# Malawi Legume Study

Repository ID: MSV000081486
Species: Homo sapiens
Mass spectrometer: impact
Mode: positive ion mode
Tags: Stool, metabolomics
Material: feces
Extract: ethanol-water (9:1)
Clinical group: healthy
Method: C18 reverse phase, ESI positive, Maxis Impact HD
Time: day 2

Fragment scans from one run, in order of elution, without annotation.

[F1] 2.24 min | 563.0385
138.0594|3%
148.0439|4%
156.0830|4%
169.0537|4%
176.9192|4%
183.0658|3%
189.0991|3%
206.1158|4%
211.1189|3%
226.0928|4%
245.0158|3%
250.0026|5%
250.1042|3%
251.1242|4%
257.0614|3%
271.0283|5%
274.0323|3%
286.1684|3%
291.1445|10%
293.0137|100%
294.0182|13%
295.0162|17%
311.0280|15%
312.0298|4%
339.1639|4%
374.1476|4%
376.0743|3%
377.0994|4%
402.1568|4%
415.7054|5%
439.1904|3%
485.4738|3%
520.5201|4%
521.1161|3%
545.2893|3%
560.6844|4%

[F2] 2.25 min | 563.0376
84.0414|10%
96.0799|9%
129.1050|10%
165.0984|9%
184.0765|8%
191.0768|10%
226.1570|10%
230.2723|11%
240.0591|8%
243.1044|8%
250.1639|9%
266.0380|21%
266.1000|8%
270.1542|9%
271.0289|14%
291.1335|10%
292.9642|10%
293.0145|100%
295.0871|8%
311.0269|25%
323.1576|12%
328.2458|12%
363.0080|24%
395.0570|8%
396.0748|8%
396.2014|10%
397.9620|10%
403.0348|9%
422.1676|9%
439.1917|12%
451.2519|10%
459.5299|9%
493.5641|9%
548.2474|8%
548.9429|8%
560.2734|9%

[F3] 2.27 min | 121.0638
79.0556|21%
91.0530|10%
93.0599|7%
94.0726|8%
98.0222|11%
102.0846|8%
103.0527|100%
105.0428|10%
107.0264|27%
116.0305|14%
121.0642|74%

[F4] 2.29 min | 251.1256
86.0996|3%
93.0690|5%
94.0636|7%
107.0469|9%
108.0396|3%
112.1101|3%
123.0705|6%
128.1034|3%
129.0999|4%
151.0473|5%
159.1182|3%
160.1013|4%
174.0589|9%
177.0219|14%
177.0542|6%
178.1129|4%
181.0577|4%
186.1987|3%
189.0553|4%
193.0650|3%
195.0059|4%
195.0320|22%
196.0388|10%
201.0500|4%
203.9416|4%
205.0853|3%
207.1206|4%
209.0883|3%
211.1328|7%
223.0193|5%
224.0560|4%
233.1065|4%
235.1465|6%
241.0398|22%
241.1040|4%
251.1256|100%

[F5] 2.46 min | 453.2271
85.0313|11%
110.0608|12%
120.0725|8%
121.0877|8%
126.0203|17%
126.0526|8%
139.1092|9%
150.0201|11%
153.0227|10%
154.0528|10%
162.1080|12%
177.0549|8%
182.0889|8%
203.1273|23%
206.1196|18%
215.1185|17%
221.0230|8%
228.1037|11%
253.1034|9%
255.9868|10%
261.0309|9%
263.1444|10%
269.0519|11%
279.0073|10%
289.1115|12%
295.2151|9%
307.3290|9%
321.7124|10%
327.1100|8%
327.1382|11%
338.0850|9%
339.2035|8%
379.0190|8%
397.2107|8%
451.7192|8%
453.2238|100%

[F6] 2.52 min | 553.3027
100.0753|15%
129.1368|4%
137.0593|2%
155.1152|2%
167.0694|2%
169.0948|1%
171.1516|2%
186.0912|2%
192.1085|2%
212.9977|2%
221.0962|1%
225.0535|3%
239.9687|1%
243.0380|1%
257.1382|2%
267.0669|3%
283.0466|2%
285.0798|2%
301.0580|4%
314.1835|1%
324.1638|2%
324.2385|2%
338.1493|2%
342.0753|2%
357.1632|3%
366.1275|2%
437.2075|15%
438.2129|4%
443.1386|2%
455.2151|2%
472.2749|3%
512.2923|2%
551.3389|2%
551.4243|2%
551.7813|2%
553.3046|100%

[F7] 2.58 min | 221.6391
107.0485|100%
108.0513|9%
121.0648|5%
206.1181|43%

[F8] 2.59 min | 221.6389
107.0487|100%
108.0525|9%
121.0652|5%
149.0596|4%
206.1180|34%
207.1212|5%

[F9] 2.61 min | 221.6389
107.0486|100%
108.0526|9%
121.0652|5%
149.0594|5%
206.1174|44%
207.1215|5%

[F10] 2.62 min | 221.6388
107.0488|100%
108.0522|7%
121.0647|8%
206.1182|34%
207.1191|5%

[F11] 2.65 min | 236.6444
107.0489|46%
121.0625|5%
135.0562|3%
137.0594|100%
138.0639|12%
139.0651|3%
146.1658|4%
147.0184|3%
149.0578|4%
154.0821|3%
189.1021|3%
191.0782|3%
206.1176|18%
223.1460|4%
235.1053|7%

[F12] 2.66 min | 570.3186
114.0927|9%
123.0088|5%
144.0967|8%
164.1081|8%
182.1183|13%
193.0867|5%
200.1303|25%
201.1265|7%
206.1187|41%
207.1267|7%
244.1326|5%
277.1916|7%
291.1665|8%
292.2026|7%
300.0562|5%
323.0886|7%
330.0624|6%
343.1955|6%
366.1360|5%
368.2299|8%
373.0958|5%
414.2151|5%
473.7202|7%
478.1006|6%
522.2805|6%
530.4638|6%
534.2881|23%
535.1989|5%
535.2927|21%
541.2511|5%
552.2975|5%
554.3156|5%
567.0813|6%
567.3198|34%
568.3204|16%
570.3173|100%

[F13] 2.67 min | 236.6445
100.0756|7%
107.0486|77%
108.0541|4%
122.0353|4%
137.0594|100%
138.0619|7%
154.1052|4%
179.0731|4%
206.1147|29%

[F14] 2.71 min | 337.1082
81.0330|2%
86.0617|2%
101.0704|4%
114.0372|2%
115.9991|2%
119.0900|3%
128.0680|2%
129.1070|2%
131.0638|2%
146.0569|3%
161.0826|2%
170.9913|2%
174.9861|2%
176.1106|2%
189.0854|2%
202.0405|2%
204.1240|5%
205.0981|16%
206.0945|2%
207.0570|2%
222.1604|2%
223.0496|2%
225.1211|2%
229.0453|2%
272.1065|3%
292.9674|2%
296.8655|2%
298.1020|2%
313.0944|2%
314.1328|3%
315.6734|3%
317.1543|5%
320.1492|2%
329.1503|2%
335.1885|3%
337.1061|100%

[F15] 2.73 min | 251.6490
117.0916|3%
122.0218|3%
137.0591|100%
138.0641|8%
178.0821|4%
179.0778|7%
236.1309|13%
245.1007|3%

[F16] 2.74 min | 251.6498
122.0350|9%
137.0594|100%
138.0612|10%
178.0841|4%
236.1271|26%
237.1355|4%

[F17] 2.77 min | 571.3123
100.0754|4%
149.0608|4%
171.1483|12%
180.1078|3%
181.0531|6%
183.1089|7%
184.0935|7%
187.0748|4%
205.1306|6%
206.1162|39%
207.1222|7%
213.1269|4%
215.1434|4%
223.1400|5%
236.1277|10%
276.2071|4%
277.1910|10%
292.2269|3%
294.2104|6%
307.2013|4%
342.2287|5%
343.1978|4%
360.2261|17%
405.2456|10%
406.2527|4%
422.2752|3%
423.2657|9%
425.2448|4%
442.2720|25%
443.2779|5%
448.9046|3%
553.3145|5%
554.2924|4%
556.2941|3%
569.3149|13%
571.3149|100%

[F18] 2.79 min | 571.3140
100.0778|13%
171.1496|21%
179.0783|6%
181.0484|6%
183.1116|19%
184.1171|5%
199.1437|8%
200.1049|6%
206.1174|67%
207.1197|6%
211.1498|7%
215.1401|7%
277.1917|32%
294.2132|8%
342.2010|9%
360.2285|14%
369.1782|5%
405.2529|26%
406.2477|9%
423.2567|10%
425.2102|5%
425.2485|8%
442.2754|44%
443.2653|6%
455.1712|7%
455.9908|5%
459.7075|6%
464.5011|5%
470.2365|7%
552.8563|5%
553.2928|6%
554.3059|7%
568.2723|6%
569.3070|17%
569.4055|6%
571.3217|100%

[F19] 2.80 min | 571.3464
85.0322|14%
136.0695|15%
149.0605|17%
183.1151|20%
205.1309|13%
206.1182|100%
207.1205|20%
235.1460|13%
236.1337|31%
237.1231|13%
257.1862|14%
262.1286|12%
276.2106|14%
277.1868|17%
294.2140|16%
319.1937|11%
331.1339|12%
343.7151|12%
360.2341|22%
361.2120|17%
388.1934|12%
393.2924|14%
405.2447|30%
406.2565|12%
407.2221|16%
423.2545|34%
442.2697|46%
443.2741|21%
501.2155|13%
521.2499|13%
527.2290|12%
527.7953|12%
560.2535|16%
562.5944|13%
568.2524|14%
569.3184|26%

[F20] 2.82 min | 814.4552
123.0738|15%
130.8975|11%
149.1068|15%
161.1348|12%
175.1469|10%
177.1668|11%
213.1228|13%
255.2075|52%
269.1333|12%
294.0844|10%
340.0341|14%
371.0534|10%
402.3602|14%
426.0123|12%
428.2213|11%
435.2720|34%
443.5136|14%
452.1749|11%
452.5369|11%
460.0449|11%
468.2056|13%
503.2643|11%
545.3635|12%
557.3675|20%
574.3839|100%
575.3719|14%
576.3904|20%
605.3255|12%
605.3752|57%
606.3627|12%
622.0261|12%
634.3986|88%
634.5808|11%
635.3953|14%
665.0578|11%
814.4504|26%

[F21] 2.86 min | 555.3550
114.0898|13%
115.0898|4%
127.0437|5%
143.1159|4%
153.1047|4%
177.0528|4%
185.1675|13%
186.1743|4%
205.1422|7%
206.1171|38%
207.1257|8%
210.0533|6%
277.1747|6%
277.1910|8%
307.0044|5%
319.2139|5%
320.0839|5%
341.1288|5%
379.2565|4%
425.2092|5%
445.2136|4%
452.1829|4%
453.9714|5%
461.5650|5%
469.1727|5%
485.0692|6%
499.3192|4%
517.1849|5%
519.2754|6%
534.2373|5%
537.3316|5%
543.7855|6%
552.3219|5%
553.1885|5%
553.2719|5%
555.3520|100%

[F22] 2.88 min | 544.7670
115.0416|4%
128.0712|10%
133.0460|5%
145.0488|7%
163.0567|5%
295.0997|5%
430.3346|7%
479.1353|4%
535.7621|100%
536.2643|57%
536.7628|16%
537.2669|4%
537.7682|3%
544.7656|5%

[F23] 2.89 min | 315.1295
102.0832|7%
105.0364|8%
117.0058|6%
123.0434|5%
129.1077|9%
130.0639|8%
137.0605|4%
146.9899|4%
147.8381|4%
149.0234|6%
149.0594|100%
150.0675|11%
159.1169|6%
161.0848|4%
175.0877|6%
183.0864|5%
195.1005|6%
197.0721|8%
212.1366|7%
213.1213|6%
224.1198|6%
226.0494|8%
227.0688|9%
230.0829|4%
237.1259|5%
238.0286|6%
269.1010|5%
276.1063|4%
279.1489|10%
287.1282|6%
291.0448|7%
306.0626|5%
308.2214|5%
311.9171|5%
313.1485|5%
315.1339|52%

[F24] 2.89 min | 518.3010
140.0144|4%
167.0875|5%
176.0945|7%
177.0561|13%
181.1035|7%
203.0359|6%
206.1172|60%
208.0983|7%
213.0115|5%
220.1072|4%
220.1339|5%
232.9153|5%
243.0525|4%
244.0453|4%
264.1314|5%
281.1240|5%
290.2240|4%
293.1726|5%
297.1081|5%
314.2122|5%
324.1585|5%
352.7154|6%
355.1534|4%
376.6558|6%
386.4182|4%
390.1882|4%
393.0529|5%
402.1569|5%
425.2387|21%
426.2493|12%
441.1660|4%
471.1081|4%
485.6999|4%
515.1494|5%
516.3121|4%
518.3025|100%

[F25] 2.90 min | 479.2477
81.0327|9%
84.0811|11%
126.0228|12%
130.0421|9%
147.1177|27%
157.1172|10%
162.0560|11%
175.1123|14%
183.0743|10%
185.0912|11%
194.1326|11%
195.0979|11%
204.1632|9%
205.0373|9%
206.1160|9%
207.0445|13%
212.9183|10%
253.0427|9%
294.1766|11%
311.9676|9%
325.1082|9%
328.6889|9%
337.1031|11%
343.1242|10%
354.2242|13%
361.0580|13%
376.0850|11%
384.3951|11%
394.1521|11%
411.4053|9%
456.1936|9%
462.0616|9%
463.1891|10%
477.1962|11%
477.2787|13%
479.2443|100%

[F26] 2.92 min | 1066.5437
127.0380|3%
138.0933|3%
145.0513|8%
163.0574|5%
176.0840|2%
182.1165|2%
201.1606|2%
241.0727|3%
255.2118|24%
270.0878|2%
273.2180|7%
278.0926|2%
295.1019|3%
365.2787|3%
412.3217|3%
413.3483|4%
430.2954|3%
430.3292|3%
431.3186|3%
435.2693|3%
574.3836|3%
592.3729|3%
610.3895|3%
686.0137|3%
699.9915|2%
739.1566|2%
955.2189|2%
1002.5026|3%
1030.5206|3%
1048.3440|2%
1048.5341|62%
1049.4591|3%
1049.5348|22%
1050.5408|12%
1051.5275|3%
1066.5447|100%

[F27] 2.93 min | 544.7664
83.0511|3%
115.0373|6%
127.0371|5%
133.0500|5%
145.0490|11%
146.0618|2%
161.1347|4%
163.0609|11%
180.1027|3%
206.1155|3%
208.0597|2%
255.2130|6%
259.0791|6%
279.1422|2%
289.1531|3%
295.1035|10%
296.1071|3%
325.1132|6%
430.3321|5%
431.3356|2%
448.3381|13%
457.2086|21%
457.7051|5%
458.2065|4%
465.1966|8%
466.2014|3%
479.1443|4%
526.7607|2%
527.2530|2%
535.5276|2%
535.7626|57%
536.2625|43%
536.7584|9%
537.2695|4%
542.3011|2%
544.7686|100%

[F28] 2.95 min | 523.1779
126.1301|9%
130.0620|8%
132.0845|6%
133.0361|6%
137.0603|10%
145.0281|14%
146.0327|13%
162.0532|6%
177.0545|82%
178.0591|19%
179.0697|10%
185.1034|8%
206.1168|13%
232.0933|10%
240.1287|7%
248.1316|8%
249.1241|7%
250.0771|6%
250.1437|22%
257.0083|12%
266.1613|7%
267.1722|27%
267.9220|6%
268.1705|8%
293.1397|7%
330.1385|6%
337.0983|7%
345.1122|17%
380.1542|8%
382.1450|6%
444.2256|12%
453.1836|6%
495.1057|7%
498.3396|9%
521.6257|6%
523.1732|100%

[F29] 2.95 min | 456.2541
98.0569|8%
124.0745|24%
127.0382|9%
133.0591|21%
136.0759|7%
145.0504|9%
163.0612|8%
165.0470|13%
180.1020|11%
184.0521|8%
187.0943|11%
195.0993|10%
198.1454|10%
199.0207|8%
201.0574|8%
203.1540|17%
211.1375|9%
213.1146|8%
216.9169|9%
231.0202|8%
252.0757|9%
283.0901|8%
314.0904|15%
315.0699|10%
324.1469|8%
332.0994|100%
333.0986|17%
342.9604|10%
351.0929|8%
411.1309|9%
419.1631|8%
425.1885|8%
440.1878|8%
453.1978|17%
454.2119|22%
456.2523|42%

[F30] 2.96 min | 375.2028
98.9754|3%
123.0473|4%
129.1359|4%
137.0591|6%
150.0687|5%
162.9840|3%
166.0882|6%
167.1179|3%
171.1397|4%
181.0842|3%
183.1505|4%
183.2083|4%
189.0561|4%
217.1388|3%
233.1155|4%
242.1184|3%
255.1548|3%
268.1309|10%
294.0955|4%
299.1069|7%
313.1150|5%
317.0253|4%
321.0285|4%
329.1581|34%
331.2237|5%
338.1091|4%
345.1542|5%
355.1162|4%
356.1538|4%
359.1750|4%
365.1907|5%
366.7350|4%
368.8303|3%
373.1263|3%
373.2383|5%
375.2039|100%

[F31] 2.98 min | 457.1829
84.0835|5%
86.0255|5%
86.0950|9%
130.0524|9%
134.1053|7%
145.0335|7%
145.0510|9%
154.1013|12%
157.0923|6%
164.0679|7%
171.1149|6%
173.1356|6%
180.1040|21%
180.1281|7%
228.0799|6%
239.0584|9%
250.1539|5%
253.1362|6%
271.0859|6%
273.0973|6%
286.0880|8%
290.0945|5%
295.1056|5%
300.1752|7%
303.1668|8%
304.1652|7%
332.0982|100%
333.1049|11%
343.2695|7%
356.0955|6%
390.1944|6%
394.1642|5%
398.0672|6%
427.0629|5%
450.2566|6%
455.2209|6%

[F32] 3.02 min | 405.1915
104.0491|33%
112.0752|15%
124.0517|19%
124.0746|33%
131.0479|16%
135.0382|17%
137.9687|21%
144.1045|18%
147.0780|17%
148.0725|19%
162.0757|17%
167.0693|100%
168.0749|19%
173.0588|18%
180.0695|16%
180.1011|73%
181.0978|21%
183.0836|23%
195.1475|40%
204.0940|35%
213.1217|16%
216.1573|18%
219.7836|16%
263.1010|16%
280.1484|32%
303.1690|73%
326.0471|22%
338.2124|18%
355.1061|37%
355.1641|27%
358.0310|17%
363.1946|16%
387.1896|38%
396.1564|20%
403.1997|29%
405.1957|36%

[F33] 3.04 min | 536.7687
85.0260|5%
91.0382|5%
112.0742|7%
124.1137|4%
133.0493|3%
145.0439|4%
414.3392|3%
415.3307|3%
432.3388|5%
526.7576|4%
527.7665|100%
528.2678|58%
528.7737|17%
529.2678|7%
535.1873|3%

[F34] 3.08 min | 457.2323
84.0793|5%
98.0601|4%
107.0513|7%
108.0537|6%
120.0804|4%
126.0904|15%
133.0518|4%
143.1171|8%
144.1001|20%
145.0457|4%
154.0943|22%
163.0589|7%
164.0634|5%
180.1012|15%
184.0884|4%
206.1177|53%
207.1215|5%
223.0642|4%
229.1654|6%
237.1552|4%
267.1684|4%
291.1698|38%
292.1508|7%
292.1664|8%
296.1098|4%
301.1555|4%
303.1739|10%
309.1819|35%
310.1845|9%
352.1900|4%
398.2379|5%
410.1682|6%
414.1284|4%
415.2238|7%
455.2690|6%
457.2339|100%

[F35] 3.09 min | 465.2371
83.0512|5%
85.0294|5%
86.0969|8%
97.1014|8%
124.0405|5%
124.0741|11%
126.0330|4%
129.1028|5%
135.1170|5%
144.0498|5%
146.1114|4%
147.0447|4%
159.0941|4%
180.1057|6%
205.0956|4%
214.0746|6%
231.1339|4%
255.2179|5%
274.1570|4%
281.1291|5%
287.1999|5%
303.1722|7%
304.1694|5%
313.1063|4%
318.1401|6%
335.1424|6%
338.1421|4%
344.1664|8%
354.0221|5%
363.4434|6%
368.8324|7%
393.6670|5%
395.1537|4%
455.1919|4%
462.7437|8%
465.2349|100%

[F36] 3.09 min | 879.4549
127.0857|11%
157.0738|8%
181.1051|9%
213.1226|12%
257.1064|8%
259.0972|10%
309.0746|8%
311.1749|9%
314.1779|8%
325.0932|12%
338.1320|11%
414.9445|8%
437.2047|100%
438.2019|24%
440.8026|8%
450.5490|10%
462.2688|10%
465.2383|79%
466.2362|19%
478.0197|9%
478.9465|8%
506.1689|8%
525.1077|12%
561.1432|9%
565.1343|12%
565.6639|9%
581.1322|10%
598.8014|8%
606.2687|8%
641.2157|8%
650.9208|10%
667.5676|9%
674.3530|11%
778.2978|8%
846.4036|9%
877.9525|10%

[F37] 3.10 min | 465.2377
86.0990|10%
89.1078|7%
121.1010|7%
127.0416|10%
143.1160|7%
146.0711|7%
146.1183|10%
157.1028|7%
159.1123|7%
175.0767|6%
177.9808|7%
193.0309|7%
194.1133|7%
206.1163|9%
208.0980|6%
211.1364|8%
228.1598|9%
238.0795|7%
276.0653|7%
280.1015|7%
286.1422|8%
288.0871|7%
300.2266|9%
323.0805|7%
339.1393|8%
343.1238|12%
343.1473|8%
360.1858|7%
381.0613|9%
412.3337|9%
419.2020|7%
426.2408|7%
435.7749|9%
446.2599|10%
463.3060|7%
465.2383|100%

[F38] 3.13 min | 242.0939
107.0479|5%
122.0370|5%
137.0603|41%
139.0771|3%
160.9903|6%
161.9939|4%
162.0744|4%
165.0571|3%
174.0479|3%
177.0880|3%
179.0020|16%
179.0471|3%
187.0766|3%
189.0308|4%
191.9992|3%
195.1340|2%
197.0139|9%
198.0280|3%
207.1451|4%
211.0234|3%
211.0742|3%
213.0705|3%
214.0717|9%
215.0227|8%
222.0834|4%
223.0970|3%
229.0846|3%
237.1371|7%
238.0137|3%
239.0237|2%
240.0510|3%
242.0942|100%

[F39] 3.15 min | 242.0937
84.9577|4%
97.0712|4%
122.0353|6%
135.0416|4%
137.0581|27%
150.0596|3%
152.0311|3%
155.0462|5%
160.9883|7%
168.0589|4%
169.0983|4%
174.0397|5%
179.0038|9%
181.0833|6%
182.0636|4%
183.0405|3%
183.0770|3%
183.1005|5%
187.0670|4%
191.0636|5%
197.0167|11%
198.0144|4%
200.0824|3%
205.0735|4%
209.0708|12%
210.0173|3%
210.2436|4%
215.0184|4%
221.0048|6%
222.0896|4%
223.0913|3%
224.1079|5%
229.0818|8%
237.0348|4%
237.0698|4%
242.0921|100%

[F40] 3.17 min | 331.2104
107.8461|4%
109.1001|3%
118.0456|3%
119.0848|2%
123.0791|3%
143.0394|3%
149.0599|28%
165.1150|4%
181.9837|3%
185.1186|5%
187.1466|3%
191.0356|3%
198.9786|3%
199.0789|3%
199.1431|3%
217.0873|2%
223.1520|2%
227.0905|3%
228.0869|4%
238.1251|2%
239.1499|2%
271.0828|3%
271.1638|3%
288.1055|2%
290.1122|3%
304.9131|3%
307.1458|3%
308.1313|3%
309.1688|4%
313.2052|3%
315.0962|2%
315.2342|3%
329.1033|4%
329.1353|3%
329.1905|11%
331.2099|100%
